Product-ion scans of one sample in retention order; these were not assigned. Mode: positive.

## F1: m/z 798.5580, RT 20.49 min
# mz	INTENSITY
184.0757	380
739.5518	1000

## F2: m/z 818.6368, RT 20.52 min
# mz	INTENSITY
184.1051	272
504.5096	48
676.9792	47
689.9986	49
759.7102	121
760.7577	1000

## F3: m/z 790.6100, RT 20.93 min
# mz	INTENSITY
125.0001	41
184.0738	1000
185.0774	435
186.0782	400
187.0816	90

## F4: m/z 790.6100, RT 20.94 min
# mz	INTENSITY
184.0845	1000
185.1082	446
186.0431	371
187.0539	92

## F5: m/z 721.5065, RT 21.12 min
# mz	INTENSITY
123.9541	48
155.8218	48
184.0737	1000
185.0773	193
186.0779	73
280.3008	118
311.0663	44
321.2253	49
490.5313	52
649.3940	52

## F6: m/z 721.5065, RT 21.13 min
# mz	INTENSITY
184.0682	1000
185.1537	136
186.0158	141
283.3445	105
575.5766	144
580.6802	110
597.7275	127
663.7198	96
677.6022	83
703.6156	256

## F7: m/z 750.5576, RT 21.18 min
# mz	INTENSITY
146.9821	135
184.0737	1000
185.0775	188
186.0780	65
604.5394	44
626.5220	55

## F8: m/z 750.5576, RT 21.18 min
# mz	INTENSITY
184.1087	1000
185.0818	161
364.3123	127
390.3121	182
392.3649	102
625.6296	929
626.6256	802
663.5532	137
707.5928	115
732.7703	109

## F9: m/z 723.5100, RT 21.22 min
# mz	INTENSITY
184.0759	276
185.0233	136
186.1570	119
598.5828	214
599.5483	637
625.5134	1000
663.4227	727
664.4674	731
705.5681	305
706.5266	324

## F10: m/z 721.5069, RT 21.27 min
# mz	INTENSITY
184.0737	1000
185.0774	265
186.0782	132

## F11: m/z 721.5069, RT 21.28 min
# mz	INTENSITY
184.0872	1000
185.0566	267
186.0616	127
479.5226	55
597.6097	46

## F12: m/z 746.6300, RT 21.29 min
# mz	INTENSITY
184.0431	1000
185.0465	150
603.5576	63
604.6172	122
605.5630	672
728.6404	81

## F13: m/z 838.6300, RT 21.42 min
# mz	INTENSITY
184.0562	1000
185.0398	143
186.0690	42
777.7299	57
778.6349	217
779.7199	152

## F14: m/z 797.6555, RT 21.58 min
# mz	INTENSITY
184.0606	591
185.0791	60
414.3418	47
657.6248	183
675.6614	110
738.6845	48
755.6191	1000
779.8203	60
780.7652	75

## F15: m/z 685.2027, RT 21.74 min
# mz	INTENSITY
149.0451	476
221.0848	598
225.0434	420
341.0185	1000
342.0188	828
355.0707	616
356.0714	506
359.0290	835
360.0294	721
430.0904	297

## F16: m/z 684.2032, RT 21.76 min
# mz	INTENSITY
149.0452	339
221.0849	447
225.0435	313
281.0516	186
285.0102	241
341.0185	1000
355.0709	650
359.0291	898
400.9854	179
429.0895	320

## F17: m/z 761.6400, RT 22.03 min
# mz	INTENSITY
184.0557	1000
185.0773	248
186.0863	103
743.7574	184

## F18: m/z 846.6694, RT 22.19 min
# mz	INTENSITY
146.9823	173
184.0737	1000
234.8601	50
599.7325	48
641.5811	75
663.5701	105
669.0410	48
774.8342	52
787.5646	231
820.9805	53

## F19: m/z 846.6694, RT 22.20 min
# mz	INTENSITY
184.1232	78
703.8561	66
787.5900	840
788.6541	1000
807.7558	53
816.3618	108
828.4775	51
829.5980	77
833.8427	63
837.4192	76

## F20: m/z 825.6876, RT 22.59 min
# mz	INTENSITY
184.0900	1000
185.0284	56
765.7141	136
766.6725	237
795.5927	64
796.3908	79
807.7561	141

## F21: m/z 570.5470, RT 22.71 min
# mz	INTENSITY
135.1193	147
149.1846	113
225.2472	1000
299.2850	922
328.3665	400
496.6544	197
553.5452	193

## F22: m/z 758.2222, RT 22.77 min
# mz	INTENSITY
149.0453	638
184.0738	559
221.0850	490
225.0435	279
281.0517	1000
299.0625	765
341.0188	685
355.0709	507
359.0294	613
415.0379	628

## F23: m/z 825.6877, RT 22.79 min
# mz	INTENSITY
184.1052	1000
765.6738	103
766.6384	254
795.8921	41
807.7353	235

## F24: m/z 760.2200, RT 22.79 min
# mz	INTENSITY
149.0452	341
184.0737	1000
221.0849	197
281.0516	334
283.0490	147
299.0623	263
341.0188	187
343.0168	136
359.0295	157
361.0271	142

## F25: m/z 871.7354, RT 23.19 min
# mz	INTENSITY
633.5008	96
687.8453	119
688.6844	1000
689.6880	141
812.4762	941
813.6155	845
827.6675	67
835.8680	118
852.9590	123
853.9339	203

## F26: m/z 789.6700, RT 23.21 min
# mz	INTENSITY
184.0891	1000
185.0589	170
770.7820	154
771.8883	74

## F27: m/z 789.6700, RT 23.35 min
# mz	INTENSITY
184.0692	1000
185.0659	222
770.7167	134
771.7720	127

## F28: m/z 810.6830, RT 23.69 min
# mz	INTENSITY
146.9821	114
184.0737	1000
262.2535	51
264.2696	61
626.5845	348
627.5897	344
750.5768	98
751.5837	122

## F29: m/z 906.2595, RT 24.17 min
# mz	INTENSITY
149.0451	218
184.0737	1000
221.0848	324
225.0434	176
281.0516	226
299.0623	190
341.0184	354
355.0707	496
359.0291	336
429.0892	168

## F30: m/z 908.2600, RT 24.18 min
# mz	INTENSITY
149.0451	702
184.0738	749
221.0849	900
225.0437	489
281.0515	541
341.0178	707
355.0708	1000
356.0712	475
357.0680	497
359.0291	659

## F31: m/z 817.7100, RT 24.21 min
# mz	INTENSITY
184.0543	1000
185.0488	275
186.0508	95
799.7518	281

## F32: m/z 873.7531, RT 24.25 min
# mz	INTENSITY
615.5214	150
635.4826	528
690.3158	555
813.8034	203
814.7481	150
837.8011	612
838.8837	401
855.0651	281
855.8325	1000
856.7557	893

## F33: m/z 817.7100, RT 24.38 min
# mz	INTENSITY
184.0579	1000
185.0510	252
186.0359	111
799.8043	271

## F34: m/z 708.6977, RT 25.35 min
# mz	INTENSITY
409.3701	78
411.3536	162
632.6851	280
648.7554	148
650.6915	783
662.6205	73
663.6019	252
673.4400	109
690.7211	1000
691.6920	378

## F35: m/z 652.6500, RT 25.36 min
# mz	INTENSITY
133.0860	213
280.3006	94
283.2634	187
284.2968	114
286.2721	95
297.2792	989
298.3109	218
311.2946	981
368.3880	87
634.6506	1000

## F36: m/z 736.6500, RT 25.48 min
# mz	INTENSITY
437.4794	483
439.4163	1000
463.4562	771
465.4080	201
491.4499	266
519.5188	170
547.5146	177
549.5493	285
575.5535	676
719.6957	267

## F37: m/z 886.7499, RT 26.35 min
# mz	INTENSITY
575.5521	1000
613.5458	48
851.8295	83
868.0516	40
869.7344	849

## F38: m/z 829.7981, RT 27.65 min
# mz	INTENSITY
95.0855	70
109.1013	45
123.1167	48
225.2220	101
272.2968	83
523.4727	476
570.5480	1000

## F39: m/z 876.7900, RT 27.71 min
# mz	INTENSITY
575.7022	370
576.6596	1000
577.5964	726
578.5742	563
579.5625	313
601.6437	282
602.6491	821
603.6212	574
858.8988	469
859.8632	670

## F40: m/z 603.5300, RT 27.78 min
# mz	INTENSITY
263.3069	355
264.2700	287
265.2744	1000
266.2887	311
319.3217	579
320.3139	646
321.3092	314
339.3151	380
528.5212	437
546.5547	468

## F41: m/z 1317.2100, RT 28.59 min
# mz	INTENSITY
678.7994	195
888.4130	184
993.2187	184
1028.0887	235
1187.0586	229
1230.3827	369
1255.3666	337
1257.0381	189
1267.0233	302
1299.7240	1000

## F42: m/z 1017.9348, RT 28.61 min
# mz	INTENSITY
369.3362	1000
493.5045	93
565.4969	73
647.6336	291
649.6126	604
729.6618	46
737.7400	43

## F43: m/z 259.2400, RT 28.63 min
# mz	INTENSITY
95.0974	187
133.0808	467
147.1155	854
149.1367	307
161.1481	317
163.1398	274
175.2208	421
177.1591	229
189.1783	478
203.1845	1000

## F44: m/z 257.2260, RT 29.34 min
# mz	INTENSITY
95.1077	172
121.1072	280
135.1058	565
147.1414	614
149.1300	449
161.1381	1000
175.1550	962
187.1709	221
201.1920	484
257.2291	894

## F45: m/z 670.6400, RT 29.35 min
# mz	INTENSITY
283.3357	323
284.2643	168
311.3808	210
312.3847	180
370.4380	173
371.3977	182
612.6663	175
635.4706	185
652.6073	1000
653.5449	408

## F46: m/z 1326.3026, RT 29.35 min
# mz	INTENSITY
673.8389	564
909.5944	491
979.4692	404
1053.9338	383
1073.3477	578
1267.2145	678
1290.9122	422
1297.0159	446
1308.9164	1000
1309.7982	984

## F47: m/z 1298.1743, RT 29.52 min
# mz	INTENSITY
673.7117	21
963.9769	30
1168.5293	27
1213.0342	29
1222.2014	21
1238.1649	55
1279.1251	39
1280.1721	59
1281.1886	23
1298.1664	1000

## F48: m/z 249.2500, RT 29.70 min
# mz	INTENSITY
118.1375	290
132.1293	1000
231.1844	122

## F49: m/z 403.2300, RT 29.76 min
# mz	INTENSITY
283.2636	1000
284.2670	215
384.2286	40

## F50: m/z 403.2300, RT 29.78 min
# mz	INTENSITY
283.2863	1000
284.2719	318
329.1487	233
384.3723	53
385.2814	141

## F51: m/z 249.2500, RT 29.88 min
# mz	INTENSITY
118.1104	284
132.1270	1000
231.1093	115

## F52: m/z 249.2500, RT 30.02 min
# mz	INTENSITY
118.1432	308
132.1203	1000
231.1310	115

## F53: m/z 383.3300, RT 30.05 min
# mz	INTENSITY
163.1703	96
239.2625	80
247.2389	108
253.2036	135
295.2612	163
301.2032	108
323.3240	231
325.2474	107
327.0991	185
365.2580	1000

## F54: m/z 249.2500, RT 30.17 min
# mz	INTENSITY
132.1552	1000
231.1757	126

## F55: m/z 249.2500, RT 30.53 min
# mz	INTENSITY
118.1285	277
132.1242	1000
231.1627	122

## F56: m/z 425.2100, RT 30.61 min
# mz	INTENSITY
236.9998	106
295.1087	167
337.2390	98
365.1950	1000
367.2234	182
379.2828	100
389.3199	95
406.4237	168
407.2806	640
408.2964	240

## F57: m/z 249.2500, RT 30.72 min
# mz	INTENSITY
118.1348	266
132.1474	1000
231.1481	138

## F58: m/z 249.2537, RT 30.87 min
# mz	INTENSITY
118.0945	273
132.1263	1000
231.1361	106

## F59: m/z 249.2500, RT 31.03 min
# mz	INTENSITY
118.1227	289
132.1244	1000
231.1546	122

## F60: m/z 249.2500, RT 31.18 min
# mz	INTENSITY
118.1422	262
132.1254	1000
231.2010	117

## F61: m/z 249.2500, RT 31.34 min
# mz	INTENSITY
118.1161	280
132.1227	1000
231.1618	136

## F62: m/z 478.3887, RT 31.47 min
# mz	INTENSITY
393.0288	216
418.3914	240
419.2427	297
421.1497	225
435.2116	116
442.4898	186
443.2488	204
459.4900	143
460.4441	1000
461.2901	962

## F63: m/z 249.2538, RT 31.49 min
# mz	INTENSITY
118.1154	302
132.1289	1000
231.1659	129

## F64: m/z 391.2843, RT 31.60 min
# mz	INTENSITY
71.0682	97
113.1313	224
148.9972	536
150.0026	267
167.0522	109
279.1567	280
280.1654	573
374.2618	182
375.1886	125
391.2816	1000

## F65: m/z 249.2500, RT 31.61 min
# mz	INTENSITY
118.1283	295
132.1275	1000
231.1810	136

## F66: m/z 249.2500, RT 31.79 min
# mz	INTENSITY
118.1147	287
132.0945	1000
231.1762	116

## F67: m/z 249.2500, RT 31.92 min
# mz	INTENSITY
118.1250	296
132.0910	1000
231.2209	121

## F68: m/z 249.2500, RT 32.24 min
# mz	INTENSITY
118.1404	260
132.1178	1000
231.1494	121

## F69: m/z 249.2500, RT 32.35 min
# mz	INTENSITY
118.1083	275
132.0872	1000
231.1121	129

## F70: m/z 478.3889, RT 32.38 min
# mz	INTENSITY
417.4858	67
418.3025	169
419.2243	130
420.2366	73
421.1812	112
443.2521	108
459.6684	120
460.4250	292
461.3034	416
478.3834	1000

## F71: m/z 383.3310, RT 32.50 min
# mz	INTENSITY
163.1753	99
247.2174	88
253.1674	148
295.2766	173
301.2053	103
323.2682	300
325.2825	120
327.2290	205
365.2727	1000
366.3234	92

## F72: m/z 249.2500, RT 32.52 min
# mz	INTENSITY
118.0957	279
132.1050	1000
231.1646	110

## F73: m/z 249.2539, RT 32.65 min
# mz	INTENSITY
118.0790	304
132.1242	1000
231.1664	124

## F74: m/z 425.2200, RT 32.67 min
# mz	INTENSITY
295.2205	163
337.2888	169
365.1755	1000
367.1635	237
379.3424	137
381.0541	115
389.3955	125
406.4879	135
407.2841	749
408.2770	219

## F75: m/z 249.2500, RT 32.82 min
# mz	INTENSITY
118.1352	288
132.1376	1000
231.1477	123

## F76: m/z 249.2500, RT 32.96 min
# mz	INTENSITY
118.1274	271
132.1306	1000
231.1542	130

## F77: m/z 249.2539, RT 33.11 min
# mz	INTENSITY
118.1427	297
132.1110	1000
231.1377	112

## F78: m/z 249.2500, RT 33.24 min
# mz	INTENSITY
118.1412	298
132.1283	1000
231.1613	130

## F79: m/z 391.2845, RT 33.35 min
# mz	INTENSITY
113.0816	178
148.9957	533
150.0261	237
167.0128	97
262.1917	97
279.0933	251
280.1459	445
374.2758	179
375.1864	142
391.2808	1000

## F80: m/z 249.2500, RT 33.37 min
# mz	INTENSITY
118.0944	302
132.0966	1000
231.1242	108

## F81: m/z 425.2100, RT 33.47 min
# mz	INTENSITY
237.1992	83
251.1360	93
295.1272	122
337.2536	122
351.1929	85
365.1962	1000
367.3002	113
389.2403	95
407.3359	575
408.3383	207

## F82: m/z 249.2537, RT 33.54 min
# mz	INTENSITY
118.1127	281
132.0647	1000
231.1044	128

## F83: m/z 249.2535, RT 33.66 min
# mz	INTENSITY
118.1135	285
132.1146	1000
231.0970	122

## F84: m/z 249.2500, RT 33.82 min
# mz	INTENSITY
118.1579	283
132.1626	1000
231.1392	132

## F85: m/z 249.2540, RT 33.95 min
# mz	INTENSITY
118.1283	291
132.1344	1000
231.1635	117

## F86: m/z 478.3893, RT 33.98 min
# mz	INTENSITY
391.3542	158
393.2805	149
417.4170	132
418.3229	427
419.2219	316
420.1753	237
421.1847	223
443.1812	230
460.3665	810
461.2690	1000

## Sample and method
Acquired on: LTQ Velos ETD
Study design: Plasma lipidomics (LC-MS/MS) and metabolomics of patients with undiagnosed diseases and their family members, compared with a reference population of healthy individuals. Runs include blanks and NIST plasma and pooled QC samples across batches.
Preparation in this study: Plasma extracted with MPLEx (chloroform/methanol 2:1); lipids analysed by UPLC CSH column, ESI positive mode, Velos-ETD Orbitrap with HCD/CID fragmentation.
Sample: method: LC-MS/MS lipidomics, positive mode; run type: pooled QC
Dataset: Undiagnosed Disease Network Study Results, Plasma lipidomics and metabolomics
